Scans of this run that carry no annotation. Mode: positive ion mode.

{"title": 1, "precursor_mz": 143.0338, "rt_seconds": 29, "msms": [[68.9994, 100], [113.0299, 52], [84.0813, 18], [126.0370, 14], [112.0234, 11], [70.0014, 8], [102.0574, 7], [119.0359, 5], [101.0235, 5], [70.0673, 3]]}

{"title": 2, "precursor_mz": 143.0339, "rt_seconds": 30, "msms": [[68.9985, 100], [113.0293, 51], [84.0819, 22], [126.0379, 16], [112.0205, 14], [102.0562, 9], [70.0035, 7]]}

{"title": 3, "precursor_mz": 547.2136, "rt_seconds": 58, "msms": [[188.0708, 100], [205.0974, 26], [189.0747, 13], [146.0596, 9], [206.1006, 6], [159.0921, 4], [144.0803, 2], [132.0797, 1], [328.0988, 1]]}

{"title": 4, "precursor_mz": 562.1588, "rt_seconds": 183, "msms": [[161.0600, 100], [193.0858, 70], [133.0680, 14], [194.0881, 8], [217.0472, 8], [162.0615, 7], [379.0988, 7], [99.0482, 4], [369.1509, 4]]}

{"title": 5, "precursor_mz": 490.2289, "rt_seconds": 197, "msms": [[276.1072, 100], [490.2287, 20], [277.1100, 14], [123.1176, 11], [236.0769, 5], [302.1248, 5], [115.0392, 3], [173.0450, 3], [216.0871, 3], [219.0503, 2]]}

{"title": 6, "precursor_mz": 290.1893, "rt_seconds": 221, "msms": [[153.0183, 100], [163.0390, 38], [202.1078, 15], [145.0486, 14], [135.0438, 9], [154.0229, 8], [123.1171, 8], [145.0270, 7], [102.0922, 6], [143.0938, 6]]}

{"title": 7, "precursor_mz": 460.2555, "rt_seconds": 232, "msms": [[343.0817, 100], [313.0709, 36], [427.1026, 33], [445.1134, 25], [373.0923, 15], [367.0811, 14], [344.0846, 12], [314.0771, 11], [409.0915, 10], [353.1018, 9]]}

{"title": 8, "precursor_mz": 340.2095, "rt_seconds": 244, "msms": [[217.0130, 100], [219.0290, 76], [189.0176, 30], [161.0231, 25], [218.0191, 13], [202.1050, 11], [220.0288, 11], [173.0225, 9], [285.0789, 8], [216.9767, 5]]}

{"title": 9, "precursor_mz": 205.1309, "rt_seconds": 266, "msms": [[147.0450, 100], [203.0345, 35], [91.0560, 25], [119.0484, 17], [159.0435, 14], [131.0478, 13], [148.0472, 9], [157.0311, 5], [91.0390, 4], [175.0411, 4]]}

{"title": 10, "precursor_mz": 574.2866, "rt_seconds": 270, "msms": [[202.1078, 100], [360.1641, 83], [216.1233, 70], [159.0661, 36], [123.1173, 35], [574.2847, 22], [373.1976, 22], [361.1671, 19], [145.0506, 11], [217.1292, 10]]}

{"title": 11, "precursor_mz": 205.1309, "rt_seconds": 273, "msms": [[147.0426, 100], [203.0327, 24], [91.0551, 19], [131.0488, 16], [148.0463, 9], [119.0485, 5], [159.0421, 5], [92.0587, 5]]}

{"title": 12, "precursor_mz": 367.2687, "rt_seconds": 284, "msms": [[203.0519, 100], [365.1058, 52], [185.0410, 22], [195.1346, 13], [202.1060, 11], [147.0431, 9], [59.0521, 7], [204.0559, 6], [145.0447, 5]]}

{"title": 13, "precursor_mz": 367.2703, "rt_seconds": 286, "msms": [[203.0514, 100], [365.1071, 47], [195.1339, 23], [185.0421, 20], [145.0520, 9], [202.1036, 4], [123.1173, 4], [195.0946, 4]]}

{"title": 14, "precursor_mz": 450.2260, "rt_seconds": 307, "msms": [[447.2935, 100], [448.2961, 40], [309.2038, 18], [254.1523, 5], [202.1058, 4], [133.0661, 3], [145.0485, 3], [235.1696, 3], [310.2074, 3], [432.2117, 2]]}

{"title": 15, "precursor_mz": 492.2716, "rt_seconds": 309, "msms": [[184.0735, 100], [104.1073, 20], [492.2759, 15], [161.0572, 11], [125.0010, 11], [261.1088, 9], [258.1088, 6], [474.2658, 5], [185.0750, 5], [369.2080, 4]]}

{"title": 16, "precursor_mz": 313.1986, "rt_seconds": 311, "msms": [[313.1983, 100], [271.1510, 13], [202.1081, 7], [149.0602, 4], [105.0336, 4], [123.1180, 3], [145.0489, 3], [108.0416, 3]]}

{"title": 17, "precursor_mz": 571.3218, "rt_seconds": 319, "msms": [[371.2188, 100], [571.3237, 50], [202.1077, 34], [324.2169, 32], [123.1171, 29], [372.2206, 21], [331.1853, 9], [397.2311, 7], [284.1815, 4], [145.0504, 4]]}

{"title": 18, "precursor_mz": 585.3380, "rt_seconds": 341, "msms": [[371.2174, 100], [585.3373, 48], [202.1071, 40], [324.2180, 30], [123.1172, 30], [372.2215, 23], [216.1226, 12], [397.2347, 9], [325.2189, 5], [331.1845, 5]]}

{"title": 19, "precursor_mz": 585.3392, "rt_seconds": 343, "msms": [[216.1227, 100], [585.3378, 29], [123.1176, 15], [371.2168, 15], [217.1266, 12], [159.0652, 12], [202.1078, 6], [242.1392, 5], [324.2166, 4], [298.2019, 4]]}

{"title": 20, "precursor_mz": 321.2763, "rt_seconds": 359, "msms": [[209.1508, 100], [210.1524, 11], [321.2770, 10], [139.0717, 5], [127.0719, 5], [202.1078, 3], [145.0512, 3], [216.1204, 2], [127.0391, 1], [128.0769, 1]]}

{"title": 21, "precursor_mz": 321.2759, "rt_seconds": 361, "msms": [[209.1512, 100], [210.1539, 12], [321.2753, 11], [127.0733, 6], [139.0732, 4], [145.0486, 3], [202.1082, 2], [143.0914, 1], [159.0662, 1], [127.0384, 1]]}

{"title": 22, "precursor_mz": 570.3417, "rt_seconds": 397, "msms": [[184.0730, 100], [313.2728, 27], [104.1073, 21], [312.1205, 18], [287.0902, 11], [299.1140, 9], [256.0965, 9], [86.0973, 8], [412.2074, 8], [354.1693, 7]]}

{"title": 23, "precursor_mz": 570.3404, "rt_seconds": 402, "msms": [[184.0739, 100], [312.1219, 18], [104.1071, 12], [299.1134, 9], [382.2018, 6], [256.0955, 6], [354.1711, 5], [239.0889, 5], [313.2745, 5], [125.0017, 4]]}

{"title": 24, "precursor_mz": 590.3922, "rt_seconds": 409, "msms": [[138.0922, 100], [410.3252, 43], [156.1017, 29], [126.0905, 22], [428.3381, 17], [411.3344, 14], [380.3162, 12], [429.3460, 10], [392.3134, 9], [120.0798, 8]]}

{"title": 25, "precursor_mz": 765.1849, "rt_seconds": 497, "msms": [[365.1062, 100], [366.1099, 15], [423.0640, 13], [425.0632, 5], [424.0665, 3], [367.1129, 3], [365.0233, 3], [309.2817, 3], [184.0714, 2]]}

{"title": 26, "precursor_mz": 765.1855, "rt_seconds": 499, "msms": [[365.1056, 100], [366.1096, 13], [423.0656, 12], [367.1087, 7], [425.0704, 6], [424.0700, 3], [309.2782, 3], [423.0181, 2]]}

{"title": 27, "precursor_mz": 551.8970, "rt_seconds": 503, "msms": [[331.2076, 100], [389.2503, 98], [365.1095, 90], [203.0558, 64], [505.3127, 52], [447.2926, 49], [175.1327, 46]]}

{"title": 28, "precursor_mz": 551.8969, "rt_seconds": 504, "msms": [[389.2520, 100], [365.1029, 86], [505.3285, 85], [313.1995, 75], [331.2112, 56], [175.1342, 48]]}

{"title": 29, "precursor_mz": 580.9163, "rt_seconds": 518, "msms": [[236.9975, 100], [447.2935, 62], [365.1046, 60], [175.1318, 48], [389.2464, 46], [117.0920, 45], [132.9883, 32], [505.3443, 29], [203.0518, 28], [563.3762, 20]]}

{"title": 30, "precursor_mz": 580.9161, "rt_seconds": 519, "msms": [[236.9990, 100], [365.1069, 80], [389.2521, 55], [447.2905, 48], [505.3383, 34], [132.9885, 32], [117.0913, 28], [563.3768, 22], [175.1311, 22], [185.0453, 16]]}

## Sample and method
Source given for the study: food metagenome
Instrument: maXis
Method: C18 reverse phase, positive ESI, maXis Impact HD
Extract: ethanol-water
Material: beverage
Data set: GFOP - Food - Plate1-26;28
Keywords: Food, Global FoodOmics, GFOP, Beverage
